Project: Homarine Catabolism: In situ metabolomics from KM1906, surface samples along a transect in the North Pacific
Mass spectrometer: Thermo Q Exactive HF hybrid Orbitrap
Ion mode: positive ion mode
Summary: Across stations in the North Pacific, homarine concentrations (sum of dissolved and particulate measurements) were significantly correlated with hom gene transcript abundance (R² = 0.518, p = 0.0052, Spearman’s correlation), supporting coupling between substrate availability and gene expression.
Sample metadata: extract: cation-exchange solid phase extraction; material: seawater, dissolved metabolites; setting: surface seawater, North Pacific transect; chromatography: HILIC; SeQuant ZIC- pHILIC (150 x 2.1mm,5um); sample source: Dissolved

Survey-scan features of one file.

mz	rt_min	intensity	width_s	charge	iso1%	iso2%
195.122	14.71	1.9e4	9	-	-	-
104.107	14.71	1.9e4	23	-	-	-
277.098	14.71	1.9e4	50	-	-	-
249.185	14.71	1.8e4	29	-	-	-
170.154	14.71	1.7e4	189	-	-	-
212.212	14.71	1.7e4	11	-	-	-
447.347	14.71	1.5e4	12	-	-	-
396.394	14.71	1.5e4	10	-	-	-
85.077	14.72	5.2e4	6	-	-	-
103.087	14.72	4.2e4	11	-	-	-
214.984	14.72	2.0e4	46	-	-	-
172.097	14.72	1.9e4	92	-	-	-
82.066	14.72	1.7e4	25	-	-	-
678.827	14.72	1.7e4	5	-	-	-
111.117	14.72	1.6e4	58	-	-	-
158.096	14.72	1.5e4	16	-	-	-
105.043	14.74	3.6e4	39	-	-	-
156.077	14.74	1.8e4	24	-	-	-
268.250	14.74	1.7e4	41	-	-	-
150.091	14.75	1.7e4	48	-	-	-
274.894	14.75	1.6e4	38	-	-	-
77.039	14.77	3.3e4	25	-	-	-
356.880	14.77	3.2e4	26	-	-	-
208.935	14.77	3.1e4	41	-	-	-
193.002	14.77	2.3e4	64	-	-	-
202.180	14.77	1.7e4	10	-	-	-
261.143	14.79	1.5e4	51	-	-	-
227.201	14.79	1.5e4	34	-	-	-
166.064	14.80	2.1e4	131	-	-	-
604.822	14.80	1.6e4	8	-	-	-
211.169	14.80	1.5e4	39	-	-	-
186.953	14.83	2.6e4	42	-	-	-
164.971	14.83	1.7e4	30	-	-	-
314.147	14.83	1.7e4	46	-	-	-
478.865	14.85	5.9e4	182	-	-	-
261.121	14.85	2.6e4	38	-	-	-
294.972	14.85	1.7e4	23	-	-	-
140.107	14.85	1.5e4	8	-	-	-
369.135	14.86	1.9e4	36	-	-	-
250.051	14.88	2.9e4	30	-	-	-
216.159	14.88	1.7e4	108	-	-	-
460.854	14.88	1.7e4	24	-	-	-
440.906	14.89	2.4e4	70	-	-	-
246.099	14.89	1.9e4	88	-	-	-
556.843	14.89	1.8e4	29	-	-	-
124.041	14.89	1.5e4	9	-	-	-
294.952	14.91	5.9e4	185	-	-	-
106.972	14.91	1.9e4	108	-	-	-
502.881	14.91	1.8e4	17	-	-	-
477.869	14.91	1.7e4	23	-	-	-
660.816	14.91	1.6e4	19	-	-	-
480.860	14.91	1.6e4	8	-	-	-
278.211	14.91	1.5e4	9	-	-	-
354.051	14.93	2.0e4	61	-	-	-
128.082	14.93	1.5e4	24	-	-	-
378.862	14.93	1.5e4	47	-	-	-
123.081	14.93	1.5e4	87	-	-	-
469.938	14.94	5.8e4	171	-	-	-
280.900	14.96	1.8e4	40	-	-	-
179.064	14.96	1.7e4	5	-	-	-
73.065	14.97	1.8e4	158	-	-	-
107.967	14.97	1.6e4	37	-	-	-
338.870	14.99	2.0e4	22	-	-	-
138.091	14.99	1.7e4	23	-	-	-
275.928	14.99	1.6e4	23	-	-	-
169.086	14.99	1.6e4	22	-	-	-
230.916	14.99	1.6e4	11	-	-	-
315.920	14.99	1.6e4	77	-	-	-
456.883	15.07	3.0e4	45	-	-	-
416.862	15.07	1.6e4	179	-	-	-
149.117	15.10	1.5e4	9	-	-	-
393.958	15.11	2.1e4	106	-	-	-
227.258	15.11	1.6e4	23	-	-	-
112.095	15.13	1.5e4	45	-	-	-
153.077	15.15	1.8e4	420	-	-	-
72.045	15.15	1.6e4	55	-	-	-
241.003	15.15	1.5e4	54	-	-	-
383.877	15.16	2.4e4	38	-	-	-
356.279	15.16	1.6e4	24	-	-	-
212.212	15.16	1.5e4	20	-	-	-
77.039	15.21	3.1e4	10	-	-	-
451.928	15.22	1.7e4	19	-	-	-
124.041	15.22	1.5e4	24	-	-	-
249.185	15.25	1.5e4	14	-	-	-
77.039	15.27	2.9e4	4	-	-	-
335.978	15.27	2.3e4	57	-	-	-
93.070	15.27	2.0e4	60	-	-	-
197.154	15.27	1.5e4	6	-	-	-
294.972	15.29	1.8e4	17	-	-	-
462.147	15.29	1.5e4	47	-	-	-
678.826	15.29	1.5e4	26	-	-	-
107.967	15.30	1.7e4	60	-	-	-
77.039	15.32	2.7e4	4	-	-	-
504.861	15.33	2.5e4	151	-	-	-
268.893	15.33	1.6e4	67	-	-	-
436.342	15.33	1.6e4	6	-	-	-
313.996	15.35	3.4e4	71	-	-	-
473.897	15.35	2.6e4	156	-	-	-
313.983	15.36	3.3e4	185	-	-	-
202.144	15.36	1.8e4	65	-	-	-
212.212	15.36	1.5e4	24	-	-	-
166.050	15.38	1.8e4	159	-	-	-
124.041	15.38	1.5e4	9	-	-	-
60.058	15.40	4.6e4	112	-	-	-
175.054	15.40	1.8e4	27	-	-	-
149.117	15.40	1.6e4	22	-	-	-
130.065	15.41	1.6e4	53	-	-	-
121.101	15.41	1.5e4	139	-	-	-
360.180	15.44	1.8e4	18	-	-	-
124.041	15.47	1.6e4	21	-	-	-
89.060	15.47	1.6e4	144	-	-	-
212.165	15.47	1.5e4	24	-	-	-
506.853	15.49	1.7e4	47	-	-	-
151.097	15.51	1.8e4	24	-	-	-
421.874	15.51	1.7e4	61	-	-	-
129.091	15.51	1.6e4	118	-	-	-
156.077	15.51	1.6e4	12	-	-	-
402.885	15.54	3.6e4	106	-	-	-
157.122	15.54	1.9e4	132	-	-	-
180.102	15.54	1.5e4	40	-	-	-
77.039	15.60	3.6e4	17	-	-	-
404.859	15.63	2.1e4	82	-	-	-
356.280	15.63	1.8e4	8	-	-	-
150.091	15.63	1.5e4	108	-	-	-
82.053	15.63	1.5e4	42	-	-	-
96.056	15.65	5.7e4	15	-	-	-
70.041	15.65	2.3e4	11	-	-	-
97.051	15.65	2.2e4	22	-	-	-
135.067	15.65	1.7e4	28	-	-	-
130.061	15.65	1.6e4	75	-	-	-
556.842	15.65	1.5e4	40	-	-	-
85.051	15.66	3.5e4	17	-	-	-
123.055	15.66	3.1e4	17	-	-	-
475.893	15.66	3.1e4	156	-	-	-
137.057	15.66	2.4e4	6	-	-	-
208.127	15.66	2.0e4	78	-	-	-
107.061	15.66	2.0e4	12	-	-	-
84.081	15.66	1.5e4	9	-	-	-
120.056	15.68	4.3e4	18	-	-	-
127.112	15.68	2.1e4	138	-	-	-
124.042	15.68	2.0e4	19	-	-	-
113.046	15.68	2.0e4	15	-	-	-
104.107	15.68	1.5e4	12	-	-	-
444.895	15.69	2.2e4	41	-	-	-
82.066	15.69	1.6e4	17	-	-	-
108.056	15.69	1.6e4	25	-	-	-
77.039	15.71	3.3e4	8	-	-	-
158.096	15.71	1.6e4	36	-	-	-
215.164	15.71	1.5e4	53	-	-	-
280.900	15.73	1.5e4	34	-	-	-
678.827	15.74	1.5e4	22	-	-	-
476.891	15.79	2.2e4	62	-	-	-
138.091	15.79	1.7e4	62	-	-	-
86.097	15.79	1.6e4	30	-	-	-
210.196	15.79	1.5e4	10	-	-	-
116.071	15.80	4.2e4	115	-	-	-
227.257	15.80	1.8e4	23	-	-	-
170.118	15.80	1.6e4	43	-	-	-
77.039	15.82	3.4e4	11	-	-	-
398.913	15.82	2.9e4	17	-	-	-
358.201	15.82	1.9e4	20	-	-	-
129.957	15.85	1.5e4	9	-	-	-
295.973	15.87	1.9e4	82	-	-	-
392.960	15.88	3.5e4	161	-	-	-
582.839	15.88	2.4e4	142	-	-	-
124.040	15.88	1.7e4	11	-	-	-
382.877	15.93	6.6e4	182	-	-	-
495.935	15.93	2.0e4	50	-	-	-
421.873	15.93	1.5e4	32	-	-	-
506.853	15.93	1.5e4	23	-	-	-
552.871	15.94	2.9e4	28	-	-	-
604.821	15.94	1.7e4	65	-	-	-
422.869	15.96	4.9e4	181	-	-	-
244.933	15.96	3.3e4	176	-	-	-
157.086	15.96	1.8e4	55	-	-	-
72.045	15.96	1.5e4	23	-	-	-
600.849	15.98	2.4e4	158	-	-	-
660.816	15.99	1.6e4	40	-	-	-
189.113	16.01	1.9e4	89	-	-	-
513.946	16.01	1.5e4	80	-	-	-
249.185	16.01	1.5e4	8	-	-	-
596.878	16.02	2.5e4	81	-	-	-
357.973	16.02	1.9e4	124	-	-	-
210.196	16.02	1.6e4	24	-	-	-
213.160	16.04	2.3e4	34	-	-	-
468.942	16.05	1.7e4	180	-	-	-
517.904	16.07	1.8e4	39	-	-	-
124.041	16.07	1.7e4	18	-	-	-
133.097	16.10	3.2e4	43	-	-	-
470.938	16.10	2.1e4	34	-	-	-
317.943	16.10	1.8e4	21	-	-	-
573.913	16.10	1.6e4	39	-	-	-
173.081	16.10	1.6e4	21	-	-	-
500.890	16.12	2.8e4	120	-	-	-
162.907	16.13	3.3e4	93	-	-	-
499.894	16.13	1.7e4	69	-	-	-
423.869	16.13	1.5e4	37	-	-	-
179.064	16.15	1.7e4	37	-	-	-
84.058	16.15	1.5e4	66	-	-	-
151.097	16.18	1.7e4	24	-	-	-
147.080	16.18	1.5e4	26	-	-	-
522.872	16.20	2.7e4	113	-	-	-
261.143	16.20	1.9e4	61	-	-	-
447.347	16.20	1.6e4	14	-	-	-
184.889	16.24	3.4e4	64	-	-	-
158.118	16.24	1.6e4	46	-	-	-
340.268	16.26	2.2e4	15	-	-	-
242.907	16.27	1.5e4	29	-	-	-
77.039	16.29	3.6e4	25	-	-	-
378.862	16.29	1.7e4	54	-	-	-
109.076	16.29	1.5e4	206	-	-	-
111.117	16.29	1.5e4	57	-	-	-
212.165	16.30	1.7e4	139	-	-	-
124.041	16.34	1.9e4	30	-	-	-
304.899	16.35	4.2e4	179	-	-	-
240.884	16.35	2.4e4	46	-	-	-
656.845	16.35	1.7e4	135	1	60	-
227.259	16.35	1.5e4	37	-	-	-
178.123	16.38	1.6e4	20	-	-	-
129.957	16.38	1.5e4	28	-	-	-
202.144	16.40	1.9e4	78	-	-	-
477.869	16.40	1.8e4	64	-	-	-
77.039	16.41	4.0e4	24	-	-	-
435.951	16.41	2.3e4	180	-	-	-
480.860	16.41	1.7e4	45	-	-	-
144.081	16.41	1.7e4	23	-	-	-
457.880	16.43	2.7e4	89	-	-	-
115.050	16.43	2.0e4	239	-	-	-
518.901	16.45	2.8e4	96	-	-	-
344.892	16.51	2.7e4	17	-	-	-
195.088	16.51	1.5e4	46	-	-	-
495.935	16.54	1.7e4	38	-	-	-
578.868	16.56	2.5e4	32	1	45	-
104.107	16.56	1.6e4	47	-	-	-
130.065	16.57	1.8e4	29	-	-	-
257.933	16.60	1.6e4	11	-	-	-
173.081	16.63	1.5e4	27	-	-	-
101.035	16.63	1.5e4	50	-	-	-
479.863	16.65	2.9e4	94	-	-	-
215.164	16.65	1.6e4	20	-	-	-
660.816	16.65	1.5e4	12	-	-	-
447.347	16.65	1.5e4	18	-	-	-
159.022	16.65	1.5e4	16	-	-	-
89.060	16.67	1.8e4	33	-	-	-
157.122	16.67	1.8e4	59	-	-	-
314.147	16.70	1.5e4	56	-	-	-
395.920	16.73	5.7e4	182	-	-	-
153.127	16.73	1.9e4	7	-	-	-
678.827	16.73	1.5e4	66	-	-	-
227.256	16.75	1.6e4	57	-	-	-
242.907	16.76	1.7e4	19	-	-	-
86.097	16.76	1.7e4	26	-	-	-
97.051	16.76	1.6e4	24	-	-	-
138.091	16.76	1.5e4	6	-	-	-
107.061	16.76	1.5e4	16	-	-	-
362.929	16.78	2.8e4	134	-	-	-
547.916	16.78	1.8e4	133	-	-	-
506.853	16.78	1.5e4	22	-	-	-
208.127	16.78	1.5e4	30	-	-	-
82.053	16.78	1.5e4	26	-	-	-
321.914	16.79	3.2e4	174	-	-	-
215.164	16.79	1.8e4	35	-	-	-
294.972	16.79	1.6e4	8	-	-	-
318.939	16.81	4.6e4	179	-	-	-
122.006	16.81	3.8e4	125	-	-	-
384.403	16.81	1.6e4	18	-	-	-
397.916	16.82	5.0e4	155	-	-	-
352.909	16.82	1.6e4	10	-	-	-
274.894	16.84	1.7e4	30	-	-	-
480.859	16.84	1.5e4	14	-	-	-
390.964	16.86	3.8e4	173	-	-	-
108.045	16.86	1.8e4	22	-	-	-
317.942	16.86	1.7e4	5	-	-	-
266.915	16.87	1.6e4	105	-	-	-
77.039	16.89	3.4e4	10	-	-	-
151.097	16.92	1.9e4	52	-	-	-
124.041	16.92	1.6e4	17	-	-	-
212.212	16.92	1.6e4	22	-	-	-
84.058	16.92	1.5e4	45	-	-	-
130.065	16.95	1.5e4	20	-	-	-
420.332	16.97	1.9e4	118	-	-	-
149.117	17.00	1.7e4	14	-	-	-
200.968	17.01	1.6e4	62	-	-	-
399.891	17.03	6.1e4	184	-	-	-
242.955	17.05	1.6e4	10	-	-	-
482.837	17.06	2.3e4	62	-	-	-
298.902	17.06	1.6e4	23	-	-	-
136.950	17.08	3.7e4	82	-	-	-
211.169	17.12	1.5e4	8	-	-	-
421.873	17.14	1.7e4	79	-	-	-
124.041	17.14	1.7e4	22	-	-	-
77.039	17.16	3.8e4	21	-	-	-
189.113	17.16	1.6e4	33	-	-	-
86.097	17.17	1.9e4	13	-	-	-
447.347	17.17	1.5e4	31	-	-	-
178.123	17.19	1.6e4	99	-	-	-
241.003	17.20	1.5e4	26	-	-	-
381.880	17.23	1.9e4	94	-	-	-
101.035	17.23	1.9e4	28	-	-	-
128.082	17.27	1.5e4	17	-	-	-
356.280	17.28	1.5e4	7	-	-	-
156.991	17.30	2.1e4	90	-	-	-
214.984	17.30	1.7e4	51	-	-	-
232.114	17.30	1.7e4	104	-	-	-
142.948	17.31	6.1e4	184	-	-	-
186.944	17.31	2.9e4	63	-	-	-
164.971	17.31	1.9e4	67	-	-	-
620.780	17.31	1.7e4	12	-	-	-
383.876	17.31	1.6e4	26	-	-	-
172.097	17.31	1.5e4	47	-	-	-
604.821	17.31	1.5e4	60	-	-	-
208.934	17.33	3.0e4	44	-	-	-
502.881	17.33	2.4e4	39	-	-	-
136.062	17.33	1.6e4	69	-	-	-
150.091	17.33	1.5e4	58	-	-	-
275.928	17.35	2.1e4	56	-	-	-
279.903	17.36	1.7e4	178	-	-	-
107.967	17.36	1.7e4	62	-	-	-
166.064	17.36	1.6e4	43	-	-	-
495.935	17.36	1.5e4	14	-	-	-
218.936	17.38	6.1e4	186	-	-	-
230.916	17.38	1.9e4	65	-	-	-
300.885	17.39	4.6e4	73	-	-	-
240.918	17.39	4.0e4	112	-	-	-
274.910	17.39	2.1e4	46	-	-	-
351.937	17.39	1.7e4	28	-	-	-
480.860	17.39	1.5e4	15	-	-	-
77.039	17.41	4.4e4	19	-	-	-
60.058	17.42	2.6e4	11	-	-	-
296.918	17.44	1.9e4	27	-	-	-
125.107	17.44	1.5e4	90	-	-	-
186.953	17.46	2.5e4	62	-	-	-
477.869	17.46	1.7e4	7	-	-	-
153.127	17.49	1.8e4	30	-	-	-
149.117	17.49	1.7e4	25	-	-	-
315.921	17.50	1.6e4	85	-	-	-
378.863	17.52	1.9e4	63	-	-	-
360.180	17.52	1.7e4	14	-	-	-
135.117	17.52	1.5e4	15	-	-	-
452.881	17.54	2.5e4	74	-	-	-
375.938	17.54	2.2e4	23	-	-	-
195.122	17.54	1.5e4	33	-	-	-
186.912	17.54	1.5e4	46	-	-	-
120.972	17.55	2.6e4	62	-	-	-
280.900	17.55	1.6e4	72	-	-	-
158.118	17.55	1.5e4	22	-	-	-
96.958	17.57	6.3e4	185	-	-	-
220.925	17.57	4.4e4	87	-	-	-
124.041	17.57	2.0e4	16	-	-	-
109.076	17.57	1.6e4	66	-	-	-
261.143	17.57	1.6e4	44	-	-	-
249.185	17.57	1.6e4	12	-	-	-
165.091	17.57	1.5e4	14	-	-	-
234.918	17.58	6.5e4	122	-	-	-
203.956	17.58	5.0e4	90	-	-	-
140.959	17.58	4.6e4	183	-	-	-
164.930	17.58	4.3e4	66	-	-	-
268.893	17.58	3.0e4	48	-	-	-
106.972	17.58	2.5e4	63	-	-	-
242.907	17.58	1.9e4	50	-	-	-
97.051	17.58	1.8e4	25	-	-	-
184.920	17.58	1.6e4	8	-	-	-
173.081	17.58	1.6e4	25	-	-	-
206.140	17.58	1.5e4	10	-	-	-
274.894	17.60	1.5e4	18	-	-	-
86.097	17.60	1.5e4	8	-	-	-
384.403	17.61	2.0e4	51	-	-	-
229.199	17.61	1.6e4	55	-	-	-
101.079	17.61	1.5e4	66	-	-	-
170.154	17.65	1.6e4	39	-	-	-
63.064	17.65	1.5e4	9	-	-	-
662.769	17.66	2.0e4	7	-	-	-
197.154	17.66	1.6e4	31	-	-	-
72.045	17.66	1.5e4	55	-	-	-
584.792	17.68	2.9e4	8	-	-	-
640.786	17.68	2.5e4	23	-	-	-
73.065	17.68	1.9e4	25	-	-	-
157.086	17.68	1.7e4	16	-	-	-
384.829	17.69	3.3e4	19	-	-	-
480.818	17.69	3.2e4	7	-	-	-
151.097	17.69	1.9e4	77	-	-	-
356.279	17.69	1.9e4	13	-	-	-
124.041	17.69	1.7e4	10	-	-	-
544.799	17.69	1.7e4	27	-	-	-
352.937	17.71	1.9e4	18	-	-	-
153.077	17.71	1.7e4	18	-	-	-
368.827	17.71	1.5e4	9	-	-	-
363.844	17.72	2.7e4	17	-	-	-
169.086	17.72	2.2e4	52	-	-	-
124.097	17.72	1.9e4	111	-	-	-
286.874	17.72	1.7e4	24	-	-	-
77.039	17.74	4.3e4	6	-	-	-
590.715	17.74	2.1e4	16	-	-	-
337.890	17.74	1.6e4	14	-	-	-
278.862	17.75	5.8e4	16	-	-	-
522.817	17.75	1.7e4	22	-	-	-
382.888	17.77	5.3e4	18	-	-	-
597.791	17.77	4.6e4	13	-	-	-
803.677	17.77	4.1e4	8	-	-	-
298.959	17.77	3.6e4	13	-	-	-
